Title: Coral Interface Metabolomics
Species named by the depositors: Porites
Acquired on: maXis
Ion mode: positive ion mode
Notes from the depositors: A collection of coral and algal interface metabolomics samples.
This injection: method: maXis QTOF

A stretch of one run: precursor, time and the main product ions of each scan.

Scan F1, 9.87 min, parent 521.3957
mz = 80.9487,89.0582,104.0116,109.0275,151.0176,162.0915,190.1296,200.8580,204.0929,208.8917,252.1225,261.1856,279.1205,327.0589,342.3062,375.2665,384.0392,409.3392,417.2437,518.5684,519.3745,521.3963
Rel. Int. = 864,814,663,701,726,701,726,739,926,751,663,851,701,739,764,751,739,739,701,864,676,10000

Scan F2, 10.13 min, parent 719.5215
mz = 138.9496,144.1120,217.1104,233.9655,256.8252,262.2083,270.9745,343.1233,343.2239,344.2253,345.1921,349.2684,371.2516,373.2285,377.2995,378.3105,399.2913,400.2820,409.2107,430.6920,448.8846,655.5485
Rel. Int. = 1226,1245,1169,1207,1360,1532,1322,1149,10000,2356,1360,4119,1858,1514,1552,1149,2126,1322,1360,1111,1130,1149

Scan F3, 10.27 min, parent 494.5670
mz = 107.0483,107.9697,111.0797,150.1350,176.0623,184.8879,242.2817,242.8408,249.1116,252.1326,289.0550,294.3172,309.1046,319.1098,326.1796,327.1496,351.1684,361.1434,363.1792,372.1624,376.2732,494.5650
Rel. Int. = 837,853,1844,961,853,837,930,961,884,945,1085,977,853,961,806,1070,806,945,1116,790,1024,10000

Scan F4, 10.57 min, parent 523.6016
mz = 45.0285,80.9470,82.9444,95.0829,205.0455,235.0952,263.2597,269.1323,270.2749,270.3150,271.3254,293.1584,298.3581,313.2701,329.2054,399.1959,424.3680,453.2249,476.6646,486.3088,489.4614,523.5989
Rel. Int. = 664,906,870,688,664,700,1026,785,773,1063,652,773,652,652,773,712,700,676,1002,833,700,10000

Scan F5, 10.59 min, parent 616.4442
mz = 80.9507,87.0475,89.0608,123.1174,143.0878,145.9435,149.1015,172.0549,179.1218,189.0952,211.1795,283.2542,293.1722,337.1032,403.9524,412.1641,433.3215,498.2348,558.4859,559.4818,560.4873,560.5447
Rel. Int. = 1532,1378,1334,1598,1226,1510,1400,1488,1292,1226,1378,1204,1466,1466,1182,1400,1182,1204,10000,8467,4158,1248

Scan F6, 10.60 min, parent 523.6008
mz = 113.0577,117.0879,123.0424,145.1425,151.0448,184.0262,211.0495,221.1124,254.8130,270.3100,270.3352,282.2715,298.3437,325.2823,345.2037,377.2143,465.2849,479.2639,482.5246,484.3866,490.4561,523.6015
Rel. Int. = 1312,1505,1226,1397,1226,1269,1205,1269,1376,2494,1634,1290,2128,1419,1355,1484,1247,1548,1226,1312,2731,10000

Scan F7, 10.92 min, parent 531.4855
mz = 80.9505,90.9800,97.0663,147.0814,162.9988,163.1435,164.9461,165.1108,171.0600,174.0656,181.0850,199.1225,205.0425,206.8940,209.1877,231.0254,249.1141,256.8220,291.2077,357.1643,365.0135,531.4852
Rel. Int. = 981,981,1171,964,1119,1033,1136,1033,999,1050,1273,1343,999,964,964,1102,1153,1790,1222,1119,1136,10000

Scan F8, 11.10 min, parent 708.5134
mz = 138.9055,148.0041,216.9144,233.0336,262.0287,301.1015,364.3578,439.2011,495.2650,496.2677,510.8760,551.3287,552.3356,578.5132,583.4771,607.3923,608.3976,609.3959,661.9174,663.4555,664.4573,705.4771
Rel. Int. = 1198,840,771,1322,854,757,812,1226,4905,2300,1019,8730,3430,785,799,10000,2617,840,923,5425,3003,1212

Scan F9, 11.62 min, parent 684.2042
mz = 167.0590,221.0820,223.0611,225.0449,239.0942,256.8209,266.9934,285.0111,286.0083,295.1053,341.0150,355.0753,356.0701,359.0285,359.9927,360.0285,361.0260,373.0888,419.0055,429.0903,430.0958,551.3273
Rel. Int. = 1616,2585,1768,1654,4221,2015,1483,2681,1559,1445,3269,6538,3232,10000,1674,2244,2073,1940,1730,7036,1844,1654

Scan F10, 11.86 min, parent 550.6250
mz = 80.9486,85.1034,90.9799,105.0092,152.0010,162.9973,176.0612,212.0376,216.9268,218.9180,233.0183,237.1556,258.8197,263.9198,299.3711,316.1009,362.1626,366.0201,492.5744,497.4570,547.3851,550.6248
Rel. Int. = 764,786,641,686,719,1217,730,719,797,786,1250,708,1194,730,907,741,764,652,686,686,918,10000

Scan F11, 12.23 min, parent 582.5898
mz = 143.0373,162.9908,190.0332,200.9482,237.0521,253.2563,254.8215,281.2925,282.2794,283.2782,284.2878,296.1328,297.1291,299.3018,300.3086,337.1649,433.2701,449.2372,464.9701,493.2668,537.5446,538.5372
Rel. Int. = 1216,997,1672,1418,980,1132,1047,2382,10000,1791,1115,1081,1182,3445,1993,997,980,980,1030,1081,1791,1436

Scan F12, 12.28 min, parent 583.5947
mz = 87.9806,139.0710,158.9604,204.0666,216.9163,226.9517,233.0275,251.0014,254.0490,270.8721,281.2963,282.2795,283.2762,290.9795,293.1775,299.3017,300.3107,307.8389,331.1037,333.0490,443.3408,537.5367
Rel. Int. = 1211,959,975,991,1053,959,1163,1132,1100,1069,1698,10000,3301,991,944,5786,1289,928,975,1038,1100,2563

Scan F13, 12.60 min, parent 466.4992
mz = 80.9488,102.0886,104.0117,132.9884,147.0550,162.0208,163.9928,174.0159,220.9379,237.0560,239.0864,244.0793,251.0130,251.1169,259.1050,289.0613,291.1487,312.3173,351.1753,360.7727,381.2089,466.5014
Rel. Int. = 1626,1536,1687,1597,1687,1777,1716,1777,1927,1747,1626,1777,1626,2048,1777,2198,2350,2048,1989,1566,1656,10000

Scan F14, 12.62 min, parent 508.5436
mz = 133.0915,135.1172,139.0716,158.1526,181.0851,205.1138,213.0089,232.9755,244.0326,257.2620,258.9482,261.1408,275.0145,284.2953,285.2917,306.9724,333.0903,339.1436,365.1695,387.3227,449.7107,508.5447
Rel. Int. = 751,649,688,688,879,675,662,688,764,777,701,701,714,2051,675,777,777,739,815,751,751,10000

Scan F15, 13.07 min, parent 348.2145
mz = 84.8747,107.0607,123.9107,124.0911,127.0817,148.0885,150.0985,165.1110,166.1000,174.0687,183.0676,190.1000,206.1420,207.1301,227.1958,230.1439,231.1218,231.1395,248.1478,251.0953,282.2017,287.1689
Rel. Int. = 1711,2117,1396,1711,1914,3064,1509,5088,2747,2274,1261,1599,10000,1554,1396,3604,1599,1757,4370,1464,1329,1306

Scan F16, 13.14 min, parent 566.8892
mz = 90.9787,144.9726,151.8987,158.9654,181.1496,185.8972,211.0436,213.0905,224.0280,226.9520,246.0557,259.2462,273.2574,295.1567,297.0106,323.0386,338.1126,362.9257,429.2927,465.2296,494.0112,565.1245
Rel. Int. = 1951,1458,1047,2834,986,1334,1212,1499,986,10000,1068,1068,1068,1068,1396,1129,1232,1951,1006,1088,1109,1622

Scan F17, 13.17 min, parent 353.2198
mz = 107.0585,110.0700,124.0851,125.0906,147.0913,148.0851,149.0809,161.1290,165.1175,175.0981,189.1254,192.0948,199.0949,213.1136,230.1379,232.1179,235.0862,254.1395,254.1693,269.1554,288.1801,351.1906
Rel. Int. = 1182,1393,1793,1140,1393,3059,1434,1329,1224,1224,1202,1519,1118,1371,10000,1140,1309,1371,1140,1456,1202,1393
